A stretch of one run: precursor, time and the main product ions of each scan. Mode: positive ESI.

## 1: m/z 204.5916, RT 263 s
47.0297  30; 69.0060  33; 80.8731  31
87.8736  31; 98.0837  29; 113.1059  89
114.0353  30; 119.0890  36; 139.0526  44
140.0482  31; 141.0486  32; 153.0583  45
156.0721  34; 158.0450  61; 165.0576  47
166.0651  63; 170.0393  49; 171.0255  59
176.0386  41; 184.0574  53; 185.0636  54
189.2361  32; 197.0317  94; 198.0374  90
200.1321  33; 200.8000  34; 202.0492  66
203.0558  100

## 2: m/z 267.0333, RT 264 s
76.8873  9; 76.9501  11; 103.0510  9
127.0499  8; 133.9774  10; 135.0924  9
150.9798  10; 152.8613  10; 154.0680  8
166.0636  15; 167.0677  9; 179.9884  8
183.0726  13; 183.9862  8; 184.0537  14
191.2373  10; 196.0313  10; 198.0474  9
202.0457  8; 203.0513  31; 204.0631  16
205.0499  9; 205.8943  9; 214.0450  9
222.0561  8; 223.0620  8; 227.0179  14
228.0330  16; 229.0405  12; 234.0541  37
235.0615  77; 236.0605  16; 246.0141  25
247.0263  72; 248.0225  11; 267.0345  100

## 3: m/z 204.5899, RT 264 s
98.0849  35; 110.0412  9; 113.1066  100
126.0468  14; 128.0530  10; 139.0573  9
140.0491  31; 153.0590  15; 154.0649  67
155.0658  20; 157.0454  21; 163.0473  11
164.0511  37; 165.0563  35; 166.0661  89
167.0677  16; 171.0265  35; 182.0421  20
183.0504  16; 184.0553  46; 185.0638  85
186.0655  17; 188.0401  11; 195.0487  14
196.0275  21; 196.0547  14; 197.0315  43
198.0388  50; 199.0421  20; 202.0470  42
203.0537  98

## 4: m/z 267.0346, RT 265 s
66.9417  4; 82.8938  5; 90.8765  5
101.0764  5; 119.0108  4; 135.8917  4
145.0549  5; 154.0655  17; 166.0649  12
183.0479  6; 185.0584  8; 194.0402  4
197.0294  9; 197.8216  4; 198.0375  14
202.0428  7; 203.0551  23; 206.0429  4
207.0405  6; 214.0434  7; 215.0546  8
216.0628  9; 218.7490  4; 222.0511  9
227.0181  18; 227.9604  5; 228.0265  14
234.0515  22; 234.2933  5; 235.0618  100
236.0631  11; 246.0202  13; 247.0254  82
248.0293  10; 259.0295  5; 267.0325  75

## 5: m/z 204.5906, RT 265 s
113.1084  85; 114.1121  9; 127.0432  9
128.0520  12; 137.0443  10; 139.0542  22
140.0486  23; 152.0490  10; 153.0569  22
154.0657  64; 155.0675  18; 157.0466  10
158.0398  9; 164.0495  20; 165.0585  27
166.0657  67; 167.0676  16; 169.0281  9
171.0262  18; 173.0299  8; 175.0360  12
182.0392  20; 183.0461  17; 184.0552  34
185.0638  51; 187.0348  12; 194.0398  8
195.0465  10; 196.0258  14; 197.0305  60
198.0371  70; 199.0396  13; 202.0454  31
203.0542  100

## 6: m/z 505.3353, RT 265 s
98.0381  4; 113.1021  3; 117.9709  3
141.1361  4; 156.0770  5; 165.1132  5
184.8159  4; 222.9965  3; 273.1707  5
294.1716  4; 300.1758  3; 323.0115  5
339.1254  3; 339.9212  2; 346.6657  3
352.4035  5; 372.7257  4; 373.2523  5
379.0229  4; 382.8882  4; 399.0697  4
402.1291  4; 421.7599  5; 428.8524  3
429.2853  4; 438.1012  3; 438.3554  5
439.7274  3; 443.9947  3; 483.7349  3
488.8700  4; 501.7328  4; 503.2051  4
503.2989  5; 503.8214  2; 505.3345  100

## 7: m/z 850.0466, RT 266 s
114.1097  10; 130.9833  9; 141.1432  10
152.9967  9; 172.0383  11; 175.9896  9
190.9567  9; 218.9492  12; 237.1626  10
245.9348  9; 270.9941  9; 294.7795  12
308.0807  9; 333.9699  12; 338.9348  12
352.3698  12; 370.9449  9; 388.9955  9
408.1688  100; 409.1690  30; 409.9373  9
410.1636  21; 430.9612  10; 431.9575  10
478.9187  10; 555.6470  11; 563.9645  13
574.0659  9; 575.7982  11; 637.1389  11
641.7188  10; 675.9752  21; 693.9879  10
716.2838  10; 807.9998  77; 809.0013  22

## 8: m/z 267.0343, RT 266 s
63.0810  15; 64.9505  14; 74.0346  11
110.1477  18; 115.8512  12; 130.0647  15
137.0589  15; 147.8318  11; 153.0596  12
154.0681  14; 158.0125  12; 159.0148  13
162.9288  12; 165.0616  12; 166.0671  17
171.0217  11; 176.0107  12; 185.0608  26
188.0612  14; 193.9497  15; 197.0309  15
198.0380  36; 201.0511  13; 202.0485  16
203.0512  22; 204.0591  12; 207.0125  12
208.0418  15; 216.0550  15; 217.0684  11
223.0568  11; 228.0315  25; 234.0573  39
235.0593  81; 236.0627  12; 247.0255  100

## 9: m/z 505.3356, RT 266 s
97.0239  4; 132.9955  3; 150.9187  3
178.2197  4; 200.0420  5; 204.9387  3
210.0879  3; 219.9634  4; 221.8122  3
225.0489  4; 262.9716  3; 271.1682  4
280.0257  2; 312.7002  4; 313.1967  3
319.9354  4; 342.2810  4; 344.9706  4
360.9206  3; 362.9273  4; 371.2440  2
383.3829  3; 388.9719  4; 390.1582  3
413.9931  3; 416.7514  4; 429.2976  3
447.7350  4; 448.2068  3; 459.0670  2
471.8497  5; 473.1649  6; 485.1784  3
502.6650  3; 503.1783  2; 505.3325  100

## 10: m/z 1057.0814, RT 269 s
52.9632  33; 114.1012  40; 136.0750  100
137.0814  29; 224.8489  20; 225.0549  43
296.0896  45; 355.0723  33; 358.0111  35
463.3540  53; 466.0054  33; 470.4153  32
521.2037  29; 522.9454  25; 563.9581  41
594.1765  38; 601.8860  23; 670.7992  31
677.9886  37; 685.1279  37; 697.7089  26
726.7887  24; 757.6669  27; 763.6887  39
796.0685  46; 825.6456  37; 844.5101  19
849.0218  31; 874.1830  29; 888.1613  39
914.0302  34; 922.0687  23; 922.9936  33
943.9938  75; 944.9807  56; 1034.8881  41

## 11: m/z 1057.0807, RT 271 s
107.9653  31; 132.9702  44; 136.0791  51
250.1884  43; 253.0582  28; 361.3668  20
387.9206  43; 459.2247  37; 485.0138  18
556.8954  20; 562.8669  23; 567.7410  37
597.6407  24; 616.9845  19; 618.7556  24
672.6408  35; 682.7908  26; 695.9752  31
709.6195  29; 713.0433  32; 740.8442  62
782.9380  22; 789.9482  36; 837.3246  40
854.5750  44; 862.3716  34; 921.9721  30
930.7071  33; 943.9955  100; 944.0427  58
944.9614  39; 945.0214  26; 945.7222  24
945.9998  20; 949.6925  22; 1015.8898  20

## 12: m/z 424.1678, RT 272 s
62.9120  41; 98.0815  50; 111.0918  42
113.1096  84; 118.9956  48; 120.0510  49
135.0092  41; 139.1499  40; 141.1404  35
187.1557  43; 201.0681  45; 222.0346  37
232.9002  56; 246.1409  58; 247.9333  37
248.0599  74; 249.0665  41; 250.1571  47
263.9699  37; 266.0257  81; 267.1659  52
280.0417  100; 281.0359  41; 291.0882  53
295.0599  62; 296.0316  40; 306.0547  53
307.0596  37; 324.0760  42; 326.2229  38
331.2078  40; 377.1268  41; 381.1805  46
406.2907  41; 419.9920  45; 424.1662  63

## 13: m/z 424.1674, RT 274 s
84.8716  22; 98.0884  20; 99.0953  24
102.0875  21; 113.1096  59; 114.1119  21
123.1190  25; 124.1048  21; 141.1374  32
155.1148  38; 199.0273  25; 202.1122  20
216.0055  21; 219.1791  21; 220.1753  25
230.0659  20; 230.0901  19; 235.0496  21
236.0821  19; 248.0705  32; 266.0246  100
267.0347  23; 268.9472  24; 274.0598  21
280.0416  21; 282.0546  28; 292.0456  19
294.0633  21; 296.0489  19; 306.0554  50
306.1398  23; 308.0682  21; 313.0138  23
323.2299  22; 362.2531  21; 424.1655  73

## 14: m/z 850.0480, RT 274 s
151.0753  14; 155.9802  14; 167.9385  14
188.0990  16; 230.9362  13; 236.9480  13
236.9673  14; 248.9247  10; 251.1876  11
317.3174  13; 319.0783  11; 348.9710  11
351.1159  12; 358.8970  12; 370.7766  12
419.5069  15; 420.8532  10; 426.6752  16
444.9685  13; 451.9439  13; 458.8883  12
540.1992  15; 544.9743  15; 552.0080  11
562.7872  12; 563.9590  11; 583.9462  13
649.8115  14; 655.9684  15; 675.9850  12
692.8971  11; 723.9270  11; 807.9944  100
809.0093  32; 810.0034  12; 816.4393  11

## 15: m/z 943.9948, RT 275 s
154.0992  29; 279.1407  34; 316.1660  28
344.1728  18; 403.2715  43; 411.0787  43
453.9558  23; 489.0067  29; 498.4972  29
507.4691  20; 536.8274  27; 542.8528  25
547.8260  34; 554.9202  25; 573.9803  31
588.9344  33; 617.0393  39; 619.6128  39
638.9390  19; 649.5018  36; 657.9440  37
667.9007  31; 701.2256  35; 705.1047  13
711.2379  27; 718.6937  22; 736.0797  30
740.7038  35; 748.0616  22; 782.9162  36
789.8425  28; 789.9711  19; 796.0579  14
798.3394  20; 928.2321  15; 943.9829  100

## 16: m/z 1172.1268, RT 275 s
81.0325  8; 133.0851  8; 144.9902  8
161.0114  9; 176.0345  9; 217.8639  8
222.2512  9; 237.9603  6; 250.1831  14
251.1240  100; 252.1292  15; 253.1281  11
360.8981  8; 460.9497  6; 464.0400  6
478.8318  5; 637.0688  11; 638.9289  6
640.7967  7; 686.8851  8; 704.5340  9
729.7701  7; 742.1453  6; 833.9824  7
844.2390  6; 898.6201  6; 921.9787  5
940.7288  7; 942.6099  6; 943.9698  19
944.0587  5; 945.0619  8; 1066.9093  7
1069.3486  5; 1072.0839  7; 1111.5342  6

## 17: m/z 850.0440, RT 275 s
99.1013  17; 102.0674  19; 111.0834  14
112.1114  15; 151.0807  18; 153.1347  13
164.1174  14; 202.1136  15; 255.7281  37
264.1090  13; 319.9355  14; 322.0894  18
322.1287  15; 346.9698  14; 371.9155  16
423.2000  34; 451.9353  18; 454.9444  16
470.1783  17; 471.8888  17; 501.0120  13
523.9795  13; 536.0207  20; 543.9494  24
596.1531  17; 655.9872  18; 657.0305  14
675.9786  22; 676.9893  17; 679.3217  14
756.3996  15; 808.0064  100; 808.9914  28
815.4194  39; 815.4753  14; 817.4259  14

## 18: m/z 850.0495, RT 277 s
137.0962  27; 146.1043  20; 150.0251  24
154.0918  20; 189.0939  22; 210.1370  19
321.1007  25; 323.0903  38; 338.1010  35
339.0888  19; 348.9709  20; 368.2628  19
377.4438  22; 379.1432  19; 391.9453  19
411.9588  25; 412.9410  20; 529.2043  20
563.9633  33; 583.2151  23; 635.9490  19
674.7230  21; 676.0302  26; 696.0701  19
719.1633  19; 719.3768  22; 737.3708  28
755.4054  37; 807.4359  21; 807.9949  100
808.1146  19; 809.0024  28; 814.8672  19
815.4082  44; 816.4110  25; 847.4501  40

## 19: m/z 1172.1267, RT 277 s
87.0323  6; 97.9278  5; 156.9685  4
201.1584  7; 201.9580  6; 209.0709  4
240.9075  5; 250.1791  4; 251.1253  100
251.1639  7; 252.0747  5; 252.1303  16
252.9634  4; 253.1272  10; 254.1265  4
255.2000  4; 527.1597  4; 695.8023  5
699.2400  8; 848.9005  4; 887.4028  5
891.8551  5; 943.9966  13; 945.9949  6

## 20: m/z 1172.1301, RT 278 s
93.0466  7; 159.9147  6; 235.1289  7
250.1823  11; 251.1267  100; 252.1259  19
253.1388  5; 253.2294  8; 254.1297  6
275.1284  6; 463.7358  6; 473.7195  6
486.1414  5; 540.3842  4; 548.9027  4
600.7787  5; 615.3152  5; 624.7313  6
663.8333  5; 667.1552  8; 683.1243  6
684.7379  5; 700.7198  6; 702.9766  5
786.4175  6; 800.6412  5; 808.8336  6
831.1055  6; 844.8985  5; 943.9484  14
943.9919  17; 944.0833  7; 945.0146  9
965.5156  5; 982.7222  5; 1005.8925  5

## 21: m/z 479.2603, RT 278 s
121.9645  9; 126.9512  7; 141.8796  11
150.8625  9; 154.0893  7; 157.1656  6
158.8945  7; 160.0154  9; 166.9161  8
191.1879  8; 193.0472  5; 213.9510  7
226.1372  4; 230.1293  11; 236.7431  6
247.0598  7; 250.0974  6; 250.1780  100
251.1248  22; 251.1690  13; 251.2381  7
252.1212  18; 252.9413  4; 252.9920  9
253.1344  4; 271.1844  6; 302.9998  7
304.9708  7; 309.1699  7; 331.2224  6
333.0360  5; 333.0977  5; 354.9114  5
381.9426  7; 467.3559  7

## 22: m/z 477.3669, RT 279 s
112.1010  6; 121.1000  8; 171.1494  8
202.2354  6; 206.0973  8; 234.7445  8
242.0117  11; 244.8717  9; 247.8081  6
250.1351  11; 250.1767  100; 250.8155  7
251.1264  12; 251.1807  13; 255.1492  8
257.0411  7; 258.2007  10; 268.1416  8
269.1169  8; 269.1920  8; 284.9970  8
285.2087  9; 292.0728  5; 295.2275  7
306.2756  7; 319.9819  7; 340.9937  7
356.1273  7; 434.1612  12; 442.4823  6
468.2814  9; 469.6736  5; 475.2976  5

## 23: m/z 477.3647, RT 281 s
112.0420  14; 118.1310  7; 134.8266  6
172.9742  9; 181.8463  5; 202.0599  10
211.9847  7; 222.0999  7; 222.9491  6
248.1340  8; 249.1534  10; 249.9117  8
250.1162  8; 250.1759  100; 251.1466  10
251.1833  26; 252.1873  18; 269.1365  9
282.8172  9; 284.0636  9; 326.2138  9
326.9008  9; 338.7481  5; 381.1922  11
381.2389  8; 408.8019  8; 460.1468  7
475.2933  10; 475.3280  6

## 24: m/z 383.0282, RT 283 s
59.0012  6; 69.9084  6; 82.9899  9
123.1212  13; 124.9632  6; 125.0162  100
126.0156  19; 127.0129  49; 128.0142  10
129.0725  5; 158.1527  7; 166.9315  7
183.9782  7; 199.0946  7; 211.1104  8
215.1025  12; 215.1434  9; 219.1054  5
233.9188  7; 250.1729  9; 313.2004  8
331.2079  6; 381.0213  9; 383.0308  7

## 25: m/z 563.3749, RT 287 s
171.1207  24; 222.1414  15; 233.0368  15
250.1791  12; 321.8750  26; 321.9250  20
324.2002  7; 337.8987  20; 345.1112  17
358.2223  25; 370.8377  16; 379.1858  9
384.0457  15; 398.4061  16; 398.7756  28
402.9237  19; 414.8846  18; 416.0651  33
449.8686  18; 483.9407  13; 487.7574  17
487.8014  8; 496.3398  13; 505.3505  24
543.9709  29; 554.8967  14; 559.9952  13
561.3632  97; 561.4562  15; 561.8146  21
563.3776  100

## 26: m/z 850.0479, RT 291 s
175.1114  17; 177.9887  24; 212.1440  19
267.9998  22; 299.9344  22; 339.9322  15
352.1420  15; 370.8453  16; 386.7573  15
409.9494  15; 426.8599  20; 433.8375  19
451.9563  15; 462.8401  17; 494.9218  18
510.6886  15; 515.9464  16; 534.9612  18
559.7078  17; 563.9656  28; 590.8726  18
593.9438  16; 594.4144  20; 652.0249  19
675.9757  20; 676.9631  15; 694.7524  19
709.0366  19; 742.7416  15; 762.8366  15
773.4441  15; 807.1757  16; 807.2206  17
807.6222  19; 807.9951  100; 808.9952  32

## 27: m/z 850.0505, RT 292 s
80.9321  15; 165.9378  14; 176.9864  12
189.0938  12; 210.9224  12; 236.9617  17
254.9615  13; 254.9869  12; 262.9006  12
272.9668  14; 279.1406  12; 293.2025  12
307.1852  13; 328.9580  13; 333.8935  13
340.9420  12; 353.9707  11; 357.9510  12
380.0078  12; 391.9451  13; 411.9406  25
463.0800  12; 466.9513  12; 497.8218  12
504.8360  14; 509.1741  12; 563.9629  15
616.5843  14; 667.9416  12; 675.9861  14
717.9733  14; 777.8730  12; 807.6675  13
807.9990  100; 809.0125  21; 810.0027  20

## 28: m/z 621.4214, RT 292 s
199.8647  9; 203.1136  14; 222.9133  22
257.9735  12; 276.0699  14; 286.0966  12
313.1932  5; 339.1034  9; 339.2353  16
345.1000  4; 361.1437  15; 368.0679  14
370.0945  11; 371.1903  11; 376.4622  22
379.9806  23; 387.1801  12; 389.2350  11
419.4944  13; 424.1995  16; 432.1271  14
435.9792  21; 438.8306  13; 474.9816  9
505.3325  11; 507.0789  16; 518.7260  16
540.0415  14; 548.8837  19; 576.9258  12
595.7253  15; 610.2058  13; 619.1024  9
619.1470  10; 621.4252  100

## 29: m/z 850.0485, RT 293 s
117.0324  13; 207.1013  12; 246.0878  16
249.1633  17; 275.9442  14; 277.9547  14
308.9773  13; 319.9284  13; 322.8788  11
322.9293  13; 325.0752  16; 331.9834  11
356.9088  14; 359.9420  12; 365.9404  12
391.9452  14; 395.1393  12; 413.2686  12
469.1171  15; 523.9640  24; 544.7650  11
547.8724  11; 561.9090  14; 591.0421  11
649.4763  11; 656.5611  11; 675.9797  16
677.0099  23; 694.1180  13; 707.9666  12
747.4302  12; 754.3893  15; 807.9985  100
808.9855  25; 808.9951  18; 810.0261  17

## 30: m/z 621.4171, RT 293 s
102.0674  5; 119.0977  4; 154.9403  4
193.0472  3; 199.0861  4; 222.9460  3
236.9574  3; 243.0251  3; 248.7613  2
258.0759  3; 273.1642  3; 285.9620  5
289.8388  3; 305.1340  7; 313.2048  3
322.8256  3; 331.2078  2; 333.1484  3
338.0743  3; 383.3245  3; 394.0600  3
397.8779  3; 414.7224  3; 430.2798  2
459.7112  3; 478.7402  3; 487.0719  2
515.2234  2; 569.9485  4; 576.8208  2
577.2368  3; 580.2867  2; 586.0157  4
603.0050  3; 614.0320  2; 621.4176  100

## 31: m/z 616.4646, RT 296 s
80.9984  32; 115.0791  40; 124.0815  39
143.9925  32; 185.1029  34; 188.9597  31
235.9474  36; 257.1654  37; 263.1653  29
264.1898  53; 269.0972  36; 277.1026  36
305.1988  39; 311.2063  42; 311.2484  40
314.8685  51; 315.1053  38; 317.8066  27
323.1832  40; 327.1795  100; 331.1896  26
363.1057  35; 369.6696  32; 376.8987  47
387.0588  30; 416.8286  27; 430.9860  30
450.7935  34; 454.2228  43; 456.3207  41
474.7638  33; 493.2187  28; 494.0013  26
543.0892  32; 561.3099  36; 565.6896  28

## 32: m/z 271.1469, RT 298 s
71.9280  44; 95.0481  28; 116.9678  33
117.0701  34; 134.8796  35; 141.0817  15
143.1602  11; 145.0980  31; 147.1162  28
159.0227  100; 163.0278  23; 168.0803  44
185.1272  25; 192.8812  37; 197.1167  35
198.0876  20; 198.1240  29; 198.9120  28
217.9137  45; 218.9109  26

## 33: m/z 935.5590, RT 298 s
103.9216  5; 157.8224  4; 186.0898  6
201.1131  4; 213.0029  4; 245.8567  5
265.9232  4; 272.0140  5; 286.8376  4
305.6800  5; 306.0280  4; 322.7539  5
327.1774  100; 328.0747  4; 328.1841  25
330.2593  4; 345.1867  16; 377.0261  4
397.1595  7; 560.9703  4; 689.0825  4
691.5873  5; 708.3953  4; 743.0507  5
869.4231  4

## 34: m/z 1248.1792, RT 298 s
137.8756  24; 173.1574  24; 223.1897  13
241.9341  15; 253.2261  21; 271.2137  17
293.2165  18; 295.9287  18; 298.7567  23
306.0594  13; 311.1922  19; 315.1016  20
327.1792  100; 327.9594  16; 328.1785  60
329.2401  15; 330.1725  16; 440.7713  17
595.2201  15; 638.7776  13; 640.4336  13
712.3314  18; 775.8979  18; 821.0998  17
857.7139  15; 862.2373  15; 870.8967  16
877.4049  24; 887.6277  14; 943.9738  52
944.9937  19; 947.3694  17; 949.2817  16
1055.6981  16; 1101.4506  14; 1169.1547  16

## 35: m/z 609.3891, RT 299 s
53.0444  5; 138.0626  4; 204.0792  4
220.1730  6; 221.1026  6; 222.1032  4
236.9389  4; 241.1176  4; 263.1475  17
264.1628  5; 305.0783  4; 305.1537  4
305.1957  100; 305.2452  4; 306.2016  20
327.1769  4; 329.2402  4; 345.0926  5
360.2101  5; 383.9755  4; 460.0398  6
493.8730  5; 591.5646  4; 606.3721  5
609.3900  4

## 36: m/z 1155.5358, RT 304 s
156.9796  34; 159.0876  15; 173.8942  21
174.9982  17; 275.0029  43; 289.1446  16
293.0215  23; 305.2557  15; 311.1291  16
336.9920  15; 337.9901  18; 345.3478  21
395.1828  32; 410.1308  22; 413.1715  27
417.1606  32; 417.1964  20; 418.1795  15
429.1493  22; 448.1630  17; 529.1723  24
529.2088  19; 530.1731  30; 547.2064  16
701.3466  17; 713.6921  18; 725.0944  16
783.3348  100; 784.3539  27; 785.3336  25
801.3337  18; 801.3774  15; 802.3789  18
874.4246  16; 944.9821  15; 1077.4862  17

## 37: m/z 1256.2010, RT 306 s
107.9674  7; 166.1584  7; 285.1033  5
315.1053  7; 328.6556  7; 335.2001  14
337.1894  6; 337.2698  7; 347.9864  6
353.2072  4; 410.2882  4; 509.0351  5
523.2690  7; 528.7054  5; 590.7277  4
633.9832  8; 649.0150  6; 678.2587  4
678.3987  5; 704.0745  5; 735.9178  4
807.7527  6; 831.4841  6; 847.1097  4
895.1451  4; 898.4412  4; 912.7677  5
933.0408  5; 943.9966  100; 944.9773  13
945.0057  20; 946.0097  20; 957.0861  6
1012.6198  6; 1077.9832  5; 1175.0768  7

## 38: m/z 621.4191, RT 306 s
115.0450  37; 121.0650  33; 134.9236  54
147.0344  38; 176.9176  51; 181.0983  46
188.1536  36; 192.9698  43; 194.9461  60
199.1508  53; 205.1041  51; 206.0573  51
222.8985  37; 231.9020  40; 233.1037  33
235.0678  54; 255.1651  50; 307.1609  51
310.9326  38; 311.1537  37; 311.2578  52
312.1656  45; 313.2215  100; 329.9594  46
335.1969  33; 342.2775  55; 352.9381  42
363.1475  40; 370.8914  48; 404.6596  32
409.1561  36; 410.8447  35; 419.2745  37
454.8000  59; 563.9397  39; 621.4193  73

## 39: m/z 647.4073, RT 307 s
335.1980  100; 336.1990  22; 337.2056  4
353.2088  20; 354.2153  7

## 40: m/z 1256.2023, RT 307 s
76.0223  16; 247.1285  16; 287.1309  23
335.1980  18; 336.1983  25; 337.1965  25
353.2109  13; 405.0758  17; 405.2561  20
434.2065  18; 518.7667  18; 590.9644  15
621.3824  15; 631.1045  14; 632.2900  13
637.4352  14; 650.0189  15; 661.4146  18
671.7791  20; 676.7042  19; 704.4121  22
728.9850  20; 732.9346  17; 755.0069  16
792.6917  23; 793.5997  17; 801.3278  16
810.0051  20; 810.7473  17; 894.6266  14
943.9102  17; 943.9980  100; 944.9928  17
945.0025  15; 946.0069  15; 948.1353  21

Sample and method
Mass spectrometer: maXis
Sample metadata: dose: 10 µM; extract: methanol; run type: standard
Title: NIH Pharmacologically Active Library
